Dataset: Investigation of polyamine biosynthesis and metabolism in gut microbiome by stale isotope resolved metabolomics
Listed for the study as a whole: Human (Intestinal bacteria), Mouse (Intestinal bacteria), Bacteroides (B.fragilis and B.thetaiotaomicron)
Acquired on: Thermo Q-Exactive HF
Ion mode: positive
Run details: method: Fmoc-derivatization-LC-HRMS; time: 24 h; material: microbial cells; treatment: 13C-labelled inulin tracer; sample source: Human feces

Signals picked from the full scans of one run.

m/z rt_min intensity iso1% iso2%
247.1285 4.83 5.9e5 15 -
114.0915 4.84 2.6e6 - -
135.0804 4.84 2.3e6 - -
81.0705 4.84 2.1e6 - -
102.1280 4.86 1.2e6 - -
149.0448 4.86 5.9e5 - -
130.1539 4.86 5.8e5 - -
218.2112 4.87 2.1e6 13 -
129.0547 4.88 9.0e5 - -
115.1119 4.89 1.1e6 - -
174.1851 4.89 9.5e5 13 -
448.7652 4.89 8.1e5 38 -
130.1542 4.89 5.9e5 - -
411.2234 4.90 1.1e6 16 -
321.1305 4.90 1.3e6 20 -
129.0547 4.90 1.0e6 7 -
119.0856 4.90 9.3e5 11 -
147.0651 4.90 7.6e5 8 -
81.0705 4.91 2.1e6 - -
87.0446 4.91 5.8e5 - -
136.0215 4.91 1.8e6 - -
821.4391 4.92 1.0e6 46 -
411.7250 4.92 5.2e5 - -
135.1167 4.93 1.0e6 - -
137.0596 4.93 5.9e5 - -
102.1280 4.94 1.2e6 - -
150.0266 4.94 1.0e6 - -
81.0704 4.94 2.1e6 - -
448.3415 4.94 1.2e6 30 -
88.1126 4.94 7.2e5 - -
136.0214 4.95 1.7e6 - -
80.0501 4.95 1.2e6 - -
135.1167 4.95 9.8e5 - -
137.1323 4.95 8.1e5 - -
87.0445 4.95 5.8e5 - -
81.0704 4.96 2.2e6 - -
149.0448 4.96 1.2e6 - -
85.0653 4.96 8.9e5 - -
130.1539 4.96 6.3e5 - -
614.3024 4.97 6.7e5 33 8
135.1167 4.98 1.1e6 - -
115.1119 4.99 1.1e6 - -
85.0653 4.99 8.9e5 - -
137.1323 4.99 8.2e5 - -
87.0445 4.99 5.7e5 - -
261.1442 5.00 2.5e6 12 -
136.0214 5.00 1.8e6 - -
149.0448 5.00 1.5e6 6 8
262.2374 5.00 1.0e6 15 -
83.0861 5.00 6.2e5 - -
132.1018 5.00 5.7e5 9 -
197.1171 5.01 1.4e6 14 -
167.0553 5.01 8.7e5 - -
85.0653 5.02 8.5e5 - -
87.0445 5.03 5.2e5 - -
102.1280 5.03 1.2e6 - -
136.0215 5.04 1.6e6 - -
108.0527 5.05 8.6e5 - -
243.0874 5.06 1.4e6 16 -
113.0963 5.07 5.5e5 - -
91.0394 5.08 1.8e6 - -
552.3751 5.08 7.8e5 32 7
130.0080 5.08 7.0e5 - -
889.4803 5.08 5.4e5 53 -
445.2442 5.08 2.5e6 52 -
81.0704 5.10 2.1e6 - -
107.0705 5.10 6.8e5 - -
101.0964 5.10 1.6e6 - -
80.0501 5.10 1.2e6 - -
135.1167 5.10 1.1e6 - -
146.0599 5.11 5.8e5 - -
81.0704 5.11 2.2e6 - -
430.3311 5.11 2.2e6 31 5
79.0548 5.11 2.0e6 - -
448.3416 5.11 1.4e6 27 5
108.0527 5.11 9.6e5 - -
97.1015 5.11 6.2e5 - -
136.0214 5.12 1.7e6 - -
87.0809 5.12 8.5e5 - -
121.1013 5.12 7.8e5 12 -
83.0861 5.12 7.7e5 8 -
163.1327 5.12 2.6e6 - -
481.7524 5.12 2.4e6 57 -
85.0653 5.13 9.1e5 - -
130.1541 5.13 6.5e5 - -
102.1280 5.14 1.2e6 - -
88.1126 5.14 6.8e5 - -
149.9774 5.14 6.6e5 - -
247.1438 5.14 6.5e5 16 -
80.0501 5.15 1.2e6 - -
215.1574 5.15 8.9e5 - -
146.0599 5.15 8.8e5 - -
149.0448 5.15 6.1e5 - -
97.0652 5.15 5.8e5 - -
100.0841 5.15 5.8e5 - -
130.0080 5.16 6.8e5 - -
102.1280 5.16 1.2e6 - -
136.0215 5.18 1.8e6 - -
102.0917 5.18 7.4e5 - -
95.0859 5.19 6.3e5 - -
104.0498 5.19 2.9e6 - -
135.1167 5.19 1.1e6 - -
130.1541 5.19 6.0e5 - -
87.0446 5.19 5.6e5 4 -
80.0501 5.20 1.1e6 - -
136.0214 5.20 1.7e6 - -
130.0081 5.20 7.1e5 - -
130.1544 5.20 6.5e5 - -
79.0548 5.22 1.8e6 - -
108.0527 5.22 9.4e5 3 -
136.0215 5.22 1.7e6 - -
95.0859 5.22 5.9e5 - -
81.0704 5.23 2.4e6 - -
80.0501 5.23 1.2e6 - -
79.0548 5.24 1.9e6 - -
85.0653 5.24 9.7e5 - -
149.0448 5.26 6.3e5 - -
115.1119 5.26 1.1e6 - -
80.0500 5.27 1.2e6 - -
88.0762 5.27 5.1e5 - -
295.1285 5.28 1.4e6 17 -
130.1540 5.30 7.2e5 - -
114.0915 5.30 2.8e6 - -
102.1280 5.31 1.2e6 - -
80.0500 5.31 1.2e6 - -
83.0861 5.31 5.0e5 - -
102.1280 5.32 1.3e6 - -
108.0527 5.33 1.0e6 - -
149.0448 5.35 6.3e5 - -
87.0445 5.35 6.1e5 - -
115.1119 5.36 1.1e6 - -
130.1545 5.36 6.8e5 - -
81.0704 5.37 2.2e6 - -
116.0528 5.37 1.8e6 2 -
101.0964 5.37 1.6e6 - -
108.0527 5.37 1.0e6 - -
127.1118 5.37 8.3e5 - -
111.1170 5.37 5.4e5 11 -
302.1020 5.38 5.3e5 20 -
102.1280 5.39 1.2e6 - -
80.0501 5.39 1.2e6 - -
319.1285 5.39 7.3e5 20 -
136.0214 5.40 1.9e6 - -
118.0864 5.41 6.9e5 - -
149.0448 5.41 5.9e5 - -
81.0704 5.42 2.3e6 - -
331.2045 5.42 9.0e5 - -
83.0861 5.43 6.6e5 - -
87.0446 5.43 5.9e5 - -
91.0394 5.43 1.7e6 - -
108.0527 5.43 1.0e6 - -
130.1543 5.43 6.9e5 6 -
137.0596 5.43 6.7e5 - -
369.1804 5.44 6.1e5 28 -
198.1487 5.44 5.4e5 11 -
80.0501 5.45 1.2e6 - -
81.0704 5.48 2.3e6 - -
79.0548 5.48 1.9e6 - -
369.0899 5.48 8.8e5 23 -
319.1648 5.48 5.8e5 - -
87.0446 5.48 5.7e5 - -
101.0964 5.48 1.5e6 - -
85.0653 5.48 9.6e5 - -
149.0448 5.48 6.4e5 - -
114.0915 5.50 3.0e6 - -
130.1539 5.50 8.5e5 - -
88.1126 5.50 8.1e5 - -
95.0859 5.50 6.2e5 - -
80.0501 5.51 1.3e6 - -
136.0214 5.52 1.7e6 - -
102.1280 5.52 1.3e6 - -
149.0447 5.54 6.7e5 - -
144.1382 5.54 6.4e5 10 -
104.0498 5.55 2.8e6 - -
81.0704 5.55 2.3e6 - -
135.1167 5.55 1.1e6 - -
80.0501 5.55 1.2e6 - -
121.0649 5.55 5.4e5 13 -
149.0448 5.56 6.1e5 - -
81.0704 5.57 2.3e6 - -
397.2116 5.57 7.3e5 27 -
102.1280 5.58 1.2e6 - -
95.0859 5.59 6.8e5 - -
83.0861 5.59 6.4e5 - -
114.0915 5.60 2.8e6 - -
317.2220 5.60 6.8e5 25 -
80.0501 5.60 1.2e6 - -
149.0447 5.62 5.9e5 - -
102.1280 5.63 1.3e6 - -
81.0705 5.63 2.3e6 - -
135.1167 5.63 1.1e6 - -
85.0653 5.63 9.7e5 9 -
139.1116 5.64 1.6e6 - -
137.0596 5.64 5.6e5 - -
130.1542 5.65 8.0e5 - -
87.0446 5.65 5.7e5 - -
88.0762 5.66 5.2e5 - -
340.1651 5.67 1.1e6 22 -
114.0915 5.68 2.8e6 - -
81.0704 5.68 2.2e6 - -
152.0163 5.68 5.2e5 - -
88.1126 5.70 8.1e5 9 -
87.0445 5.70 5.7e5 - -
81.0704 5.71 2.2e6 - -
80.0500 5.71 1.2e6 - -
130.1542 5.72 7.3e5 - -
81.0704 5.73 2.3e6 - -
136.0214 5.73 1.8e6 - -
130.1541 5.74 7.0e5 - -
130.0081 5.74 6.2e5 - -
95.0859 5.75 7.0e5 - -
104.0498 5.75 3.0e6 - -
135.1167 5.75 1.1e6 - -
80.0500 5.76 1.2e6 - -
372.2011 5.76 6.3e5 24 -
135.0804 5.76 5.9e5 14 -
118.0653 5.77 7.8e5 - -
139.1116 5.78 1.6e6 - -
91.0394 5.79 1.6e6 - -
80.0501 5.79 1.3e6 - -
102.1280 5.79 1.2e6 - -
130.1540 5.79 7.9e5 - -
114.0915 5.81 2.7e6 - -
149.0448 5.81 5.8e5 - -
184.1151 5.82 1.5e6 10 6
102.1280 5.82 1.3e6 - -
108.0527 5.82 9.2e5 - -
195.0803 5.83 1.7e6 17 -
81.0705 5.83 2.3e6 - -
310.1070 5.83 5.9e5 - -
193.0647 5.83 5.6e5 - -
165.0698 5.84 1.4e6 17 -
104.0498 5.85 3.1e6 - -
149.0448 5.85 6.2e5 - -
353.1967 5.86 9.7e5 25 -
124.1121 5.86 8.1e5 - -
192.1018 5.87 6.8e5 - -
102.1280 5.88 1.3e6 - -
80.0500 5.88 1.2e6 - -
136.0214 5.89 1.8e6 - -
137.0596 5.89 6.0e5 - -
130.1545 5.90 8.0e5 - -
81.0704 5.91 2.3e6 - -
115.1119 5.91 1.0e6 - -
87.0809 5.91 7.5e5 9 -
114.0915 5.91 2.9e6 - -
87.0446 5.91 6.0e5 - -
101.0964 5.92 1.5e6 - -
102.1280 5.93 1.2e6 - -
130.1540 5.93 9.1e5 6 -
246.2424 5.94 1.6e6 14 -
285.0326 5.94 5.8e5 17 -
208.1330 5.94 6.7e5 - -
88.1126 5.95 8.8e5 - -
202.2163 5.96 7.0e5 15 -
135.1167 5.98 1.1e6 - -
136.0214 5.98 1.8e6 - -
139.1116 5.98 1.6e6 - -
80.0501 5.98 1.1e6 - -
83.0861 5.99 6.1e5 - -
81.0705 5.99 2.3e6 - -
115.1119 5.99 1.0e6 - -
79.0548 6.00 1.8e6 - -
290.2686 6.00 7.0e5 18 -
114.0915 6.01 3.0e6 - -
108.0527 6.01 9.9e5 - -
238.0859 6.02 2.0e6 19 -
149.0448 6.02 6.2e5 - -
80.0500 6.03 1.2e6 - -
95.0859 6.03 6.2e5 - -
120.0237 6.03 6.0e5 - -
485.0808 6.04 5.3e5 25 -
212.1642 6.04 1.5e6 14 -
79.0548 6.05 1.7e6 - -
211.0751 6.05 6.8e5 - -
230.1747 6.05 5.0e5 12 -
137.1323 6.06 8.9e5 - -
81.0704 6.06 2.3e6 - -
85.0653 6.08 9.4e5 - -
130.0081 6.08 5.4e5 - -
115.1119 6.08 1.1e6 - -
137.1323 6.08 8.9e5 - -
129.1275 6.08 8.3e5 10 -
91.0394 6.09 1.7e6 - -
139.1116 6.09 1.4e6 - -
80.0500 6.09 1.1e6 - -
102.1280 6.10 1.2e6 - -
139.1116 6.11 1.6e6 - -
130.1539 6.11 8.8e5 - -
88.1125 6.12 8.4e5 - -
149.0448 6.12 5.6e5 - -
123.1169 6.13 6.7e5 - -
118.0864 6.14 7.3e5 4 -
137.1323 6.14 8.8e5 - -
87.0445 6.14 5.9e5 - -
149.0447 6.15 5.6e5 - -
102.1280 6.16 1.5e6 - -
80.0501 6.16 1.2e6 - -
104.0497 6.18 3.0e6 - -
80.0500 6.18 1.2e6 - -
216.1955 6.18 9.7e5 13 -
257.2219 6.18 5.4e5 19 -
88.1125 6.18 9.0e5 - -
211.0751 6.19 1.2e6 - -
130.1548 6.19 7.1e5 - -
149.0447 6.19 6.0e5 - -
79.0548 6.19 1.8e6 - -
81.0704 6.20 2.3e6 - -
139.1116 6.21 1.7e6 - -
136.0214 6.22 2.0e6 - -
89.0602 6.23 2.9e6 - -
101.0964 6.23 1.6e6 - -
95.0859 6.23 5.8e5 - -
495.0707 6.25 2.3e6 - -
130.1538 6.25 9.2e5 - -
79.0548 6.26 1.8e6 - -
95.0859 6.26 5.9e5 - -
136.0214 6.26 2.1e6 - -
80.0500 6.26 1.2e6 - -
149.0447 6.26 6.5e5 - -
496.0740 6.27 5.1e5 - -
104.0497 6.28 2.8e6 - -
133.1010 6.28 6.7e5 - -
102.1280 6.29 1.3e6 - -
242.2838 6.29 9.1e5 21 -
119.0856 6.30 1.3e6 11 -
130.1544 6.30 8.9e5 - -
147.0803 6.30 6.0e5 - -
114.0915 6.31 2.9e6 - -
102.0916 6.32 7.1e5 - -
151.1116 6.32 6.4e5 - -
460.1920 6.32 8.0e5 19 -
149.0447 6.32 6.4e5 5 -
87.0445 6.32 5.5e5 - -
116.0528 6.33 1.7e6 - -
121.1013 6.33 8.0e5 - -
91.0394 6.34 1.6e6 - -
130.1541 6.34 1.0e6 - -
102.1280 6.34 1.3e6 - -
80.0500 6.34 1.2e6 - -
120.0237 6.34 5.6e5 - -
79.0548 6.37 1.9e6 - -
137.1323 6.37 8.5e5 - -
149.0447 6.38 5.7e5 - -
129.1274 6.39 7.2e5 13 -
130.1547 6.39 7.9e5 - -
95.0859 6.40 6.6e5 13 -
149.0447 6.40 6.0e5 - -
97.0651 6.40 5.0e5 - -
87.0809 6.40 8.1e5 - -
104.0497 6.43 2.1e6 - -
81.0704 6.43 2.2e6 - -
149.0447 6.43 5.5e5 - -
102.1280 6.44 1.3e6 - -
149.0447 6.46 5.8e5 - -
211.1840 6.46 1.2e6 38 -
104.0497 6.47 3.1e6 - -
316.2723 6.47 2.3e6 39 -
130.1538 6.47 1.0e6 - -
260.2098 6.47 7.5e5 - -
80.0500 6.48 1.2e6 - -
440.1372 6.48 5.7e5 - -
89.0602 6.49 3.0e6 - -
136.0214 6.49 1.8e6 - -
116.0528 6.49 1.8e6 - -
101.0964 6.49 1.6e6 - -
81.0704 6.50 2.3e6 - -
88.1125 6.50 1.0e6 - -
167.9934 6.50 8.4e5 - -
114.0915 6.51 2.8e6 - -
101.0964 6.51 1.6e6 - -
87.0809 6.51 7.8e5 - -
129.1274 6.51 7.8e5 10 -
104.0498 6.52 2.9e6 - -
136.0214 6.52 1.9e6 - -
91.0394 6.52 1.7e6 - -
115.1119 6.52 1.1e6 - -
102.0916 6.52 6.7e5 - -
104.0498 6.54 3.1e6 - -
80.0501 6.55 1.3e6 - -
115.1119 6.55 1.1e6 - -
130.1545 6.55 9.2e5 - -
183.0804 6.55 5.2e5 18 -
114.0915 6.55 2.9e6 - -
166.1225 6.55 6.4e5 14 -
87.0445 6.55 6.1e5 - -
102.0916 6.56 7.4e5 - -
114.0915 6.56 2.8e6 - -
136.0214 6.58 1.8e6 - -
102.1280 6.59 1.5e6 - -
130.1541 6.59 1.0e6 - -
104.0498 6.60 2.2e6 - -
180.1745 6.60 5.2e5 18 -
465.2129 6.60 8.4e5 - -
80.0501 6.61 1.2e6 - -
89.0603 6.62 2.7e6 - -
81.0705 6.63 2.3e6 - -
115.1119 6.63 1.2e6 - -
381.1441 6.63 6.9e5 23 -
202.0816 6.63 6.6e5 - -
